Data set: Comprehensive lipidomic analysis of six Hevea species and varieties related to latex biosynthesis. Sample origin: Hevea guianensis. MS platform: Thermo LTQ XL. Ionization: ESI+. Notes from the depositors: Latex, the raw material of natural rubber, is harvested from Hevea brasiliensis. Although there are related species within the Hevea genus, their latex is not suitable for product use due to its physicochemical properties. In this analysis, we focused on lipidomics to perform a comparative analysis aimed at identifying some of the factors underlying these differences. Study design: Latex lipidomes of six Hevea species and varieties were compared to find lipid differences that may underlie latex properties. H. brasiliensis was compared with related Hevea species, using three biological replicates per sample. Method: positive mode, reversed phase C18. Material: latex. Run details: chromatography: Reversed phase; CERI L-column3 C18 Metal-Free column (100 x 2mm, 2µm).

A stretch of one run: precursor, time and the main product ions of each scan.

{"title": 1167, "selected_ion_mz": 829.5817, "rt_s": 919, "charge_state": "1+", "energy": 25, "peak_list": [[149.9865, 92], [185.9315, 69], [219.1733, 88], [281.9302, 91], [293.8720, 66], [293.8916, 72], [296.0591, 95], [326.3759, 78], [452.4767, 70], [541.6426, 83], [697.0823, 84], [807.8610, 100]]}

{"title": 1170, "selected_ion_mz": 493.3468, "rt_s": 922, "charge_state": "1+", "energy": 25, "peak_list": [[144.9481, 7], [209.7879, 6], [209.7978, 6], [222.1798, 7], [244.8388, 7], [311.8058, 8], [327.2527, 14], [349.2356, 13], [446.4430, 6], [493.3489, 100]]}

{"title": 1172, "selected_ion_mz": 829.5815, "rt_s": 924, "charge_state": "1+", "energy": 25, "peak_list": [[266.8116, 81], [457.5470, 100], [712.8393, 84], [718.5809, 89], [829.5938, 85]]}

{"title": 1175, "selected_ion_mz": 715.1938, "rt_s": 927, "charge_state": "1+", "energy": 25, "peak_list": [[121.0280, 78], [131.9719, 13], [193.0302, 12], [227.7821, 14], [381.0221, 13], [448.0580, 16], [593.9776, 14], [697.1830, 100]]}

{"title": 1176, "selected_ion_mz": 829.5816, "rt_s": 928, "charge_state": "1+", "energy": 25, "peak_list": [[204.0475, 88], [210.9710, 81], [244.9715, 83], [326.8562, 98], [329.9980, 100], [416.8386, 88], [491.6803, 85], [579.0119, 85], [735.0486, 86], [742.0391, 94]]}

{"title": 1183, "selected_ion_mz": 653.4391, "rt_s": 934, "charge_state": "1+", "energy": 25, "peak_list": [[104.8833, 6], [119.0849, 100], [160.0136, 7], [169.8154, 7], [176.1181, 9], [241.1584, 8], [329.9189, 8], [426.1491, 8], [446.8112, 6], [570.2425, 7], [643.2377, 7], [653.4346, 14]]}

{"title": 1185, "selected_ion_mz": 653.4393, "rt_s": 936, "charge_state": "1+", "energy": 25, "peak_list": [[119.0850, 100], [128.8847, 4], [245.9076, 4], [391.0020, 4], [480.4018, 4], [499.9579, 4], [556.7302, 4], [653.4392, 18]]}

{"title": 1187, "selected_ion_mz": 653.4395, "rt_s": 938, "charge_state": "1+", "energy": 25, "peak_list": [[119.0851, 100], [180.9880, 3], [366.3024, 3], [366.3178, 3], [375.0427, 3], [421.2715, 4], [462.6552, 4], [499.4228, 4], [506.4625, 4], [580.3198, 3], [653.4378, 24]]}

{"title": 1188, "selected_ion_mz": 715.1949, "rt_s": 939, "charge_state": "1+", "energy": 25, "peak_list": [[110.9615, 11], [118.9690, 12], [121.0278, 96], [123.8436, 12], [151.1736, 12], [273.7088, 13], [302.1112, 13], [414.3034, 12], [475.9764, 11], [521.3503, 12], [624.1075, 14], [697.1817, 100], [713.2240, 16]]}

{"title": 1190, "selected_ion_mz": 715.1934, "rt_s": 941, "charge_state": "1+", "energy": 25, "peak_list": [[121.0281, 93], [155.8053, 16], [177.1646, 17], [216.8221, 16], [270.3144, 16], [592.7823, 14], [633.1035, 15], [697.1832, 100]]}

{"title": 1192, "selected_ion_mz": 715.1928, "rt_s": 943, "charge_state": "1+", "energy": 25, "peak_list": [[105.8741, 10], [117.8738, 11], [121.0280, 94], [144.9672, 12], [225.0708, 13], [237.2843, 13], [450.8004, 13], [482.6687, 14], [545.0218, 13], [585.1185, 13], [634.3935, 15], [697.1848, 100]]}

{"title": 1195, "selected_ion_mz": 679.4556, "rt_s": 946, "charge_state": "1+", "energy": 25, "peak_list": [[119.0852, 100], [133.0641, 30], [136.8987, 8], [144.0018, 7], [176.8211, 8], [205.1836, 8], [247.0032, 9], [272.9449, 10], [432.4506, 8], [436.0506, 8], [658.3903, 9], [679.4602, 30]]}

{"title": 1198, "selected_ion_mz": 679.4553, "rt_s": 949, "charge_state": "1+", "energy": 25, "peak_list": [[101.0825, 5], [119.0849, 100], [133.0642, 20], [160.8401, 5], [165.0789, 4], [165.0865, 4], [175.8129, 5], [350.9971, 4], [402.3647, 5], [451.2263, 6], [463.4921, 6], [650.0480, 5], [679.4574, 16]]}

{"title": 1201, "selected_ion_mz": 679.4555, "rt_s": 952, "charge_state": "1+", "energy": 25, "peak_list": [[119.0850, 100], [122.1290, 6], [133.0641, 16], [191.8421, 5], [198.7632, 5], [216.0307, 5], [264.2528, 6], [266.9891, 5], [418.1131, 6], [453.5062, 5], [526.4144, 5], [591.6145, 6], [605.6901, 6], [679.4528, 20]]}

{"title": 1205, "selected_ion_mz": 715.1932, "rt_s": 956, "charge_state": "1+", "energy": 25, "peak_list": [[106.1366, 12], [121.0279, 100], [131.0587, 12], [275.8819, 12], [292.7015, 15], [315.3719, 12], [353.9776, 12], [568.3166, 13], [663.2966, 13], [697.1827, 99]]}

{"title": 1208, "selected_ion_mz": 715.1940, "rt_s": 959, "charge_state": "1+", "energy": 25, "peak_list": [[121.0280, 100], [146.8722, 11], [165.0845, 15], [250.9391, 13], [300.2933, 14], [326.3067, 13], [377.0372, 15], [427.9712, 15], [486.0734, 13], [685.5435, 12], [697.1807, 94], [713.2234, 21]]}

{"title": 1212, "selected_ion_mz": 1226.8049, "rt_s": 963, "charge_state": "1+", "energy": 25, "peak_list": [[124.9284, 62], [207.0940, 60], [239.9393, 80], [259.1681, 76], [311.7066, 67], [409.3132, 62], [497.7610, 66], [636.4793, 63], [650.7880, 61], [705.8238, 65], [721.5655, 66], [775.8767, 73], [1106.6754, 85], [1129.9000, 100]]}

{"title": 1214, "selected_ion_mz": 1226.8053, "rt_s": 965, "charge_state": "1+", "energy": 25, "peak_list": [[119.8400, 45], [142.0093, 47], [213.9473, 45], [259.1665, 60], [395.6613, 47], [435.0997, 45], [537.6027, 55], [616.4651, 47], [634.7265, 48], [661.3277, 43], [708.3881, 52], [909.2354, 42], [1118.9088, 48], [1129.8885, 100]]}

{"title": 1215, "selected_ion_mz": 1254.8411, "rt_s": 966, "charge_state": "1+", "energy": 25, "peak_list": [[201.8482, 43], [259.1698, 100], [291.1794, 37], [302.1643, 40], [443.4854, 39], [468.7025, 44], [626.1541, 53], [728.5419, 48], [755.1202, 50], [871.4897, 49], [1065.8326, 46], [1087.2970, 47], [1171.1210, 47], [1237.8981, 46]]}

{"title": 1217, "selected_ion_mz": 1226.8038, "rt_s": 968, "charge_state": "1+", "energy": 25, "peak_list": [[121.1544, 62], [259.1680, 67], [370.1658, 53], [401.3102, 53], [446.8821, 60], [546.3239, 56], [553.3068, 66], [567.2538, 60], [626.4311, 67], [819.6193, 51], [988.8231, 52], [1021.8875, 57], [1129.8943, 100], [1200.9930, 65]]}

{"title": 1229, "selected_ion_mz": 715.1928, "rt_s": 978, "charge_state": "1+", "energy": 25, "peak_list": [[121.0277, 93], [148.1551, 17], [189.1650, 14], [263.0316, 14], [308.8957, 15], [312.1904, 16], [345.2867, 14], [422.4528, 14], [459.0979, 17], [476.7155, 15], [566.6237, 17], [604.1571, 13], [644.6422, 15], [697.1863, 100]]}

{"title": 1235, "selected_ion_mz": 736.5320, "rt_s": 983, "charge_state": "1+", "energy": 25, "peak_list": [[145.0016, 8], [149.1118, 7], [209.9333, 8], [234.7680, 8], [299.1151, 8], [404.0109, 8], [440.0283, 7], [491.9498, 8], [560.6912, 6], [628.7003, 6], [724.7610, 7], [732.6534, 7], [736.5306, 100]]}

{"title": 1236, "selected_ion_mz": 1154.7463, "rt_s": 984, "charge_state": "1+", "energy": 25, "peak_list": [[114.9023, 65], [161.1050, 63], [176.8946, 70], [183.1887, 64], [191.7969, 67], [351.0020, 78], [398.9877, 78], [504.9423, 79], [505.3044, 75], [554.1367, 66], [579.1986, 84], [729.1390, 71], [1106.6678, 68], [1129.9034, 100]]}

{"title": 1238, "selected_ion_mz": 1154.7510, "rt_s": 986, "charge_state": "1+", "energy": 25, "peak_list": [[109.0540, 70], [164.8280, 84], [229.9347, 80], [358.1507, 74], [397.2855, 76], [430.4983, 92], [442.7425, 79], [487.0913, 80], [516.1165, 76], [646.3085, 73], [833.1756, 90], [1125.7755, 71], [1129.9302, 100], [1135.9980, 69]]}

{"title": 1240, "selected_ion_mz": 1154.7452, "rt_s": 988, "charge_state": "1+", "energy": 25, "peak_list": [[126.0295, 49], [168.8606, 70], [231.7323, 53], [250.0758, 50], [282.0650, 50], [307.1325, 65], [333.1268, 55], [521.6187, 50], [1129.8694, 100]]}

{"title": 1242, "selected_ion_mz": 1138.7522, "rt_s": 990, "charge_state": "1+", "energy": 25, "peak_list": [[178.0334, 51], [237.2128, 42], [360.9240, 46], [385.2588, 49], [425.5184, 50], [563.2259, 94], [619.2839, 97], [675.3533, 76], [729.2923, 90], [731.4156, 92], [785.3380, 58], [835.0701, 48], [1020.1616, 54], [1129.8612, 100]]}

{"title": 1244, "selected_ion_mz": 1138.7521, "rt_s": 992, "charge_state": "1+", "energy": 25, "peak_list": [[106.0707, 34], [148.8142, 34], [196.8963, 34], [203.1276, 34], [238.0861, 39], [452.6680, 47], [476.9041, 33], [563.2267, 90], [591.0583, 35], [619.2913, 100], [675.3494, 65], [729.2895, 79], [731.4119, 85], [1106.6655, 42]]}

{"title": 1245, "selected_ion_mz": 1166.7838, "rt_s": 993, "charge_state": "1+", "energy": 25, "peak_list": [[220.9879, 38], [250.0947, 55], [295.0975, 45], [356.1328, 44], [403.1379, 41], [439.0461, 48], [489.7584, 41], [738.8773, 38], [863.0889, 43], [1004.0234, 36], [1027.2502, 50], [1106.6198, 61], [1129.9165, 72], [1166.7833, 100]]}

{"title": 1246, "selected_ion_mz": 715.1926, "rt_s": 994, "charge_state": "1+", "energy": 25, "peak_list": [[121.0279, 75], [218.8980, 13], [268.8517, 16], [344.7351, 15], [395.3167, 14], [432.1686, 14], [440.2148, 18], [512.1968, 15], [659.0577, 14], [697.1821, 100], [707.1309, 13]]}

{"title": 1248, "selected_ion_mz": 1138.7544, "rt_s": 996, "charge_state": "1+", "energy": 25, "peak_list": [[121.9039, 57], [204.1553, 53], [427.0244, 47], [449.9456, 48], [563.2244, 95], [619.2861, 83], [675.3557, 73], [731.3981, 76], [761.0640, 64], [825.9630, 58], [951.1379, 58], [1021.5610, 59], [1106.6552, 85], [1129.8979, 100]]}

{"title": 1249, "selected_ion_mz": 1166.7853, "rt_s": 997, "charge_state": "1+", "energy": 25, "peak_list": [[242.8162, 60], [275.1844, 44], [276.0691, 46], [298.0317, 50], [323.7545, 51], [331.0290, 46], [343.2554, 53], [347.3031, 48], [457.4154, 62], [517.8911, 50], [603.9125, 49], [739.6803, 51], [760.7764, 58], [1129.8783, 100]]}

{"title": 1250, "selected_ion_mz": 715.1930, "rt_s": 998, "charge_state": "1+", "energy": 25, "peak_list": [[121.0279, 77], [239.7483, 14], [266.0550, 14], [317.3193, 17], [389.1754, 15], [517.0432, 13], [674.0604, 13], [697.1816, 100]]}

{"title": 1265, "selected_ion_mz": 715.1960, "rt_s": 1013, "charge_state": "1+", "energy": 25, "peak_list": [[101.0222, 15], [121.0281, 100], [156.8536, 17], [197.7724, 17], [405.2635, 18], [482.2849, 24], [599.5016, 29], [648.1012, 17], [697.1871, 99]]}

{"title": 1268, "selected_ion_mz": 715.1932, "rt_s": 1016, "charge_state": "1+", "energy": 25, "peak_list": [[103.8951, 18], [121.0278, 89], [135.9622, 16], [160.9369, 13], [237.2630, 18], [282.0872, 14], [310.9247, 15], [400.9490, 16], [479.3479, 17], [587.6578, 15], [664.9071, 15], [697.1855, 100]]}

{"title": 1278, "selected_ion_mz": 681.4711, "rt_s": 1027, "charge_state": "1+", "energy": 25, "peak_list": [[119.0851, 100], [204.0085, 6], [412.0459, 5], [418.8666, 6], [427.0818, 5], [480.4132, 6], [503.4998, 6], [536.6365, 6], [596.0283, 6], [679.4720, 7], [681.4670, 20]]}

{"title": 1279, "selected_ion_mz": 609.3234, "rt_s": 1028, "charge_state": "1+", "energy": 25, "peak_list": [[117.1311, 5], [241.8897, 5], [437.7486, 6], [609.3255, 100]]}

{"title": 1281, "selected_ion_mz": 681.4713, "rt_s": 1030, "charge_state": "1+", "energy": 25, "peak_list": [[119.0849, 100], [131.0497, 10], [201.0852, 9], [290.1926, 10], [352.0847, 12], [489.1701, 11], [642.8085, 12], [657.3242, 11], [678.6895, 11]]}

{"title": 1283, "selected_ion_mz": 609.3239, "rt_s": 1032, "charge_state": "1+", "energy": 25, "peak_list": [[106.1100, 9], [125.9791, 10], [156.8596, 9], [170.1642, 11], [181.1747, 9], [185.8946, 9], [197.9306, 11], [216.8336, 9], [381.7399, 8], [440.4048, 9], [609.3232, 100]]}

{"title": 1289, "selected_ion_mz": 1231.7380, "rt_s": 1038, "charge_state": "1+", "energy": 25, "peak_list": [[105.1088, 4], [136.8590, 4], [231.1398, 4], [315.6941, 4], [429.5015, 5], [508.0910, 4], [567.3090, 4], [636.0952, 4], [781.7244, 4], [843.1656, 4], [1029.6382, 4], [1129.8850, 7], [1181.9634, 3], [1231.7399, 100]]}

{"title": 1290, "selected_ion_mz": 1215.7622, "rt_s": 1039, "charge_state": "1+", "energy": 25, "peak_list": [[112.9536, 7], [117.0798, 6], [201.9283, 7], [259.1679, 15], [260.1735, 14], [520.5456, 5], [573.6934, 6], [747.9730, 6], [786.2795, 7], [1129.8998, 8], [1130.6143, 6], [1170.6611, 6], [1197.7714, 6], [1215.7683, 100]]}

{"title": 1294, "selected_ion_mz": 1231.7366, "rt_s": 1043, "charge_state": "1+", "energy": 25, "peak_list": [[122.9892, 7], [191.1241, 8], [376.4515, 7], [425.8134, 7], [497.4181, 8], [607.9926, 7], [688.1909, 7], [767.1128, 7], [903.5865, 7], [946.1093, 7], [1106.6912, 15], [1129.8976, 8], [1146.5560, 11], [1231.7372, 100]]}

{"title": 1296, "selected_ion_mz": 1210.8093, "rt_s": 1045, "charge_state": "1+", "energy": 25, "peak_list": [[101.0910, 4], [122.9151, 4], [183.0952, 4], [236.9163, 4], [259.1681, 100], [394.0279, 4], [396.6819, 4], [510.8499, 4], [559.3057, 4], [560.7342, 4], [816.4848, 4], [849.1516, 5], [1020.8156, 4], [1129.9052, 9]]}

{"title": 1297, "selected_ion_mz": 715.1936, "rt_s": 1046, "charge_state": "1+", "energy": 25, "peak_list": [[121.0278, 100], [159.1809, 12], [178.9231, 15], [188.0751, 21], [211.1367, 14], [211.1548, 15], [218.7618, 14], [302.9070, 13], [341.7190, 17], [390.7228, 15], [431.0993, 13], [551.3860, 17], [580.5234, 16], [697.1863, 100]]}

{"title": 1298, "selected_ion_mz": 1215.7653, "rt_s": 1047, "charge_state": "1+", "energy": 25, "peak_list": [[185.0190, 15], [189.9659, 19], [259.1680, 65], [259.9440, 15], [260.1716, 42], [284.2894, 15], [399.9696, 18], [539.9307, 18], [570.6765, 15], [604.5056, 19], [633.8766, 18], [653.4875, 16], [1129.9075, 23], [1215.7593, 100]]}

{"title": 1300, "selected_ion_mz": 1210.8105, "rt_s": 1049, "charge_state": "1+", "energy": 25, "peak_list": [[105.0321, 8], [185.9111, 8], [245.9749, 8], [259.1680, 100], [266.1652, 7], [338.7938, 10], [461.3615, 8], [680.8840, 7], [729.5036, 8], [836.7875, 8], [1129.8550, 10]]}

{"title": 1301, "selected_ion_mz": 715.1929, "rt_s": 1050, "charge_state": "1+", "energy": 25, "peak_list": [[121.0281, 96], [176.8983, 16], [200.1329, 18], [220.8941, 15], [294.7566, 14], [351.3458, 17], [476.7233, 16], [503.5089, 16], [567.6174, 15], [599.1859, 16], [617.1578, 15], [697.1829, 100], [704.6291, 16], [713.2341, 15]]}

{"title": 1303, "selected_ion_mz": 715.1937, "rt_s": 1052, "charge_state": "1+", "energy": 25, "peak_list": [[121.0280, 96], [165.0604, 15], [215.9607, 17], [354.9412, 18], [379.0366, 19], [467.4460, 14], [660.6225, 17], [697.1818, 100]]}

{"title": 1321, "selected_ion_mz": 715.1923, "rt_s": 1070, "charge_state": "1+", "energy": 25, "peak_list": [[121.0278, 77], [161.1056, 13], [193.9901, 16], [211.0372, 14], [385.7180, 15], [403.6676, 14], [697.1828, 100]]}

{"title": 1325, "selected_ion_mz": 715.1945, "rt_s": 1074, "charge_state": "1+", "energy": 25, "peak_list": [[121.0280, 96], [222.9967, 14], [231.0284, 15], [401.7785, 15], [437.1405, 16], [697.1821, 100], [713.2250, 15]]}

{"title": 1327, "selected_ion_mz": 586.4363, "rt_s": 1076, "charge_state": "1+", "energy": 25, "peak_list": [[112.1266, 5], [147.0522, 5], [229.1436, 5], [296.8551, 6], [401.0990, 5], [418.2499, 20], [474.3123, 86], [530.3743, 69], [586.4379, 100]]}

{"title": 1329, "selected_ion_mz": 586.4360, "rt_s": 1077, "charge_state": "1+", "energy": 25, "peak_list": [[121.0498, 5], [195.0477, 5], [264.1740, 5], [295.0333, 5], [339.9688, 6], [418.2492, 12], [424.2404, 5], [474.3124, 68], [530.3736, 55], [586.4365, 100]]}

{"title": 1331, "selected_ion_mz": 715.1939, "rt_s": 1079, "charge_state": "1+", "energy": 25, "peak_list": [[121.0279, 100], [198.8787, 17], [240.8479, 16], [511.7053, 17], [668.6696, 15], [697.1860, 85], [713.2041, 19]]}

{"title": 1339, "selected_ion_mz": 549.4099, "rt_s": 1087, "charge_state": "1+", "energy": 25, "peak_list": [[255.9431, 12], [257.9702, 10], [326.0660, 11], [355.2805, 11], [382.1327, 12], [526.2453, 9], [549.4096, 100]]}

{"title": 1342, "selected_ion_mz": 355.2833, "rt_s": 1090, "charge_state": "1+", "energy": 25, "peak_list": [[100.9936, 5], [145.8284, 5], [255.2520, 5], [277.2031, 4], [285.0092, 8], [330.7434, 5], [341.7301, 6], [355.2835, 100]]}

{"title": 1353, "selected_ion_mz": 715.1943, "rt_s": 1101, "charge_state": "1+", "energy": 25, "peak_list": [[104.0428, 14], [121.0280, 97], [136.8531, 18], [139.9581, 14], [139.9925, 16], [143.9372, 15], [159.9343, 16], [197.9594, 16], [317.3880, 22], [384.9078, 20], [441.5420, 27], [615.0497, 19], [663.0445, 18], [697.1833, 100]]}

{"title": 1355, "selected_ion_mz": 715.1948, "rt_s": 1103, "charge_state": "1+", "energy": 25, "peak_list": [[121.0281, 84], [190.9876, 15], [231.1196, 13], [246.8859, 15], [278.1019, 14], [468.2400, 14], [521.3635, 14], [673.6111, 13], [697.1824, 100]]}

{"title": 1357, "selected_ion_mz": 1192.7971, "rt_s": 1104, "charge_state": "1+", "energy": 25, "peak_list": [[103.9615, 34], [159.9408, 32], [168.8359, 33], [259.1697, 100], [455.2667, 33], [472.0136, 30], [475.0984, 38], [479.6697, 35], [527.8334, 34], [558.2996, 39], [601.0507, 35], [801.7817, 37], [875.9468, 40], [1129.8988, 64]]}

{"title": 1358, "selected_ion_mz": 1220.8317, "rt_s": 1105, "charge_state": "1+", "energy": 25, "peak_list": [[108.9783, 12], [113.0739, 12], [259.1685, 100], [276.7213, 14], [493.8180, 15], [575.7386, 13], [578.1717, 14], [592.4343, 13], [767.5529, 11], [1106.0520, 13], [1106.6335, 21], [1129.8750, 22], [1133.6820, 14], [1220.8269, 18]]}

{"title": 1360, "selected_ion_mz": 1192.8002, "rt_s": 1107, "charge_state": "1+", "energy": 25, "peak_list": [[259.1668, 100], [270.1534, 21], [276.7287, 27], [347.8954, 25], [390.0590, 22], [453.8455, 25], [517.9136, 25], [526.3196, 26], [553.6340, 21], [655.3439, 23], [717.9073, 24], [1106.6581, 30], [1129.9240, 44]]}

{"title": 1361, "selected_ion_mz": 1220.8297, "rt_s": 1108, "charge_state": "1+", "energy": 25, "peak_list": [[154.9875, 12], [259.1689, 100], [329.3997, 11], [336.8615, 13], [403.2587, 12], [604.0903, 12], [1010.1142, 13], [1129.9169, 22]]}
